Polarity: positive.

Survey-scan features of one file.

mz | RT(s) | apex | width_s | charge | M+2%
691.410 | 828 | 2.2e1 | 3 | - | -
633.419 | 828 | 3.3e1 | 4 | - | -
263.235 | 829 | 5.2e1 | 8 | - | -
435.247 | 829 | 3.0e1 | 5 | - | -
526.386 | 829 | 2.9e1 | 5 | - | -
182.967 | 829 | 3.5e1 | 5 | - | -
633.406 | 830 | 2.7e1 | 4 | - | -
263.238 | 830 | 6.3e1 | 15 | - | -
280.262 | 830 | 3.4e1 | 5 | - | -
140.996 | 831 | 3.5e1 | 12 | - | -
145.957 | 832 | 2.1e1 | 15 | - | -
112.517 | 832 | 3.4e1 | 43 | - | -
491.166 | 832 | 3.4e1 | 14 | - | -
457.238 | 833 | 4.4e1 | 4 | - | -
115.966 | 833 | 2.9e1 | 7 | - | -
691.418 | 834 | 2.1e1 | 4 | - | -
113.014 | 834 | 3.1e1 | 31 | - | -
223.988 | 835 | 2.2e1 | 11 | - | -
418.251 | 835 | 3.2e1 | 3 | - | -
142.989 | 835 | 2.1e1 | 17 | - | -
111.519 | 837 | 5.5e1 | 61 | - | -
457.228 | 837 | 4.2e1 | 6 | - | -
223.994 | 837 | 2.1e1 | 5 | - | -
140.996 | 840 | 4.0e1 | 12 | - | -
649.408 | 840 | 2.1e1 | 6 | - | -
617.413 | 840 | 7.9e1 | 5 | - | -
633.408 | 840 | 6.1e1 | 5 | - | -
615.400 | 840 | 5.1e1 | 4 | - | -
616.402 | 840 | 4.8e1 | 7 | - | -
115.964 | 840 | 3.0e1 | 22 | - | -
139.988 | 841 | 9.1e1 | 33 | - | -
600.409 | 841 | 7.8e1 | 3 | - | -
143.961 | 841 | 5.7e1 | 22 | - | -
550.385 | 841 | 4.6e1 | 6 | - | -
112.514 | 841 | 3.3e1 | 8 | - | -
184.986 | 843 | 6.2e1 | 38 | - | -
311.253 | 843 | 2.9e1 | 6 | - | -
243.886 | 843 | 3.7e1 | 14 | - | -
141.984 | 844 | 3.8e1 | 12 | - | -
245.224 | 845 | 6.7e1 | 6 | - | -
101.070 | 846 | 2.1e1 | 7 | - | -
397.381 | 847 | 2.9e1 | 5 | - | -
725.600 | 847 | 2.1e1 | 4 | - | -
611.378 | 848 | 2.6e1 | 2 | - | -
195.136 | 848 | 2.2e1 | 4 | - | -
333.153 | 849 | 6.4e1 | 6 | 1 | -
617.409 | 849 | 5.1e1 | 6 | - | -
332.143 | 849 | 3.9e1 | 6 | - | -
339.148 | 849 | 3.5e1 | 4 | - | -
243.209 | 849 | 3.1e1 | 5 | - | -
435.257 | 849 | 2.6e1 | 14 | - | -
309.098 | 849 | 3.5e1 | 4 | - | -
435.074 | 849 | 3.3e1 | 5 | - | -
109.101 | 849 | 2.3e1 | 6 | - | -
333.147 | 850 | 5.0e1 | 4 | - | -
457.230 | 850 | 3.9e1 | 9 | - | -
223.170 | 850 | 2.4e1 | 4 | - | -
223.988 | 850 | 2.3e1 | 8 | - | -
616.417 | 850 | 4.4e1 | 5 | - | -
491.172 | 850 | 2.3e1 | 9 | - | -
1045.617 | 851 | 8.5e1 | 3 | 1 | 65
737.924 | 852 | 3.2e1 | 5 | - | -
115.966 | 852 | 2.9e1 | 8 | - | -
692.416 | 852 | 2.2e1 | 7 | - | -
754.505 | 853 | 3.5e1 | 4 | - | -
833.292 | 853 | 3.3e1 | 4 | - | -
407.280 | 853 | 2.2e1 | 6 | - | -
741.927 | 853 | 7.7e1 | 3 | - | -
811.527 | 853 | 6.5e1 | 5 | 1 | -
691.399 | 853 | 6.2e1 | 4 | - | -
726.410 | 853 | 5.5e1 | 3 | 1 | -
765.382 | 853 | 5.5e1 | 9 | 1 | -
867.311 | 853 | 5.4e1 | 8 | - | -
869.303 | 853 | 4.6e1 | 7 | - | -
1478.855 | 853 | 3.1e1 | 5 | - | -
627.342 | 854 | 9.0e1 | 6 | - | -
738.419 | 854 | 7.7e1 | 5 | - | -
273.082 | 854 | 7.4e1 | 4 | - | -
649.397 | 854 | 5.0e1 | 8 | - | -
487.343 | 854 | 4.8e1 | 5 | - | -
798.539 | 854 | 4.5e1 | 5 | - | -
869.319 | 854 | 3.9e1 | 5 | - | -
1450.395 | 854 | 3.3e1 | 3 | 2 | -
726.394 | 854 | 3.2e1 | 4 | 2 | -
609.354 | 854 | 2.8e1 | 4 | - | -
718.411 | 854 | 2.8e1 | 6 | - | -
383.196 | 854 | 2.7e1 | 6 | - | -
835.356 | 854 | 2.6e1 | 3 | - | -
587.341 | 854 | 2.6e1 | 4 | - | -
849.301 | 854 | 2.3e1 | 8 | - | -
760.391 | 854 | 2.3e1 | 5 | - | -
806.394 | 854 | 7.1e1 | 7 | 1 | -
749.423 | 854 | 5.8e1 | 7 | - | -
764.390 | 854 | 5.7e1 | 5 | - | -
626.320 | 854 | 4.6e1 | 8 | 2 | -
425.284 | 854 | 3.3e1 | 5 | - | -
571.234 | 854 | 2.1e1 | 8 | - | -
815.392 | 855 | 9.2e1 | 8 | 1 | -
279.229 | 855 | 3.5e1 | 4 | - | -
1194.729 | 855 | 3.2e1 | 6 | 1 | -
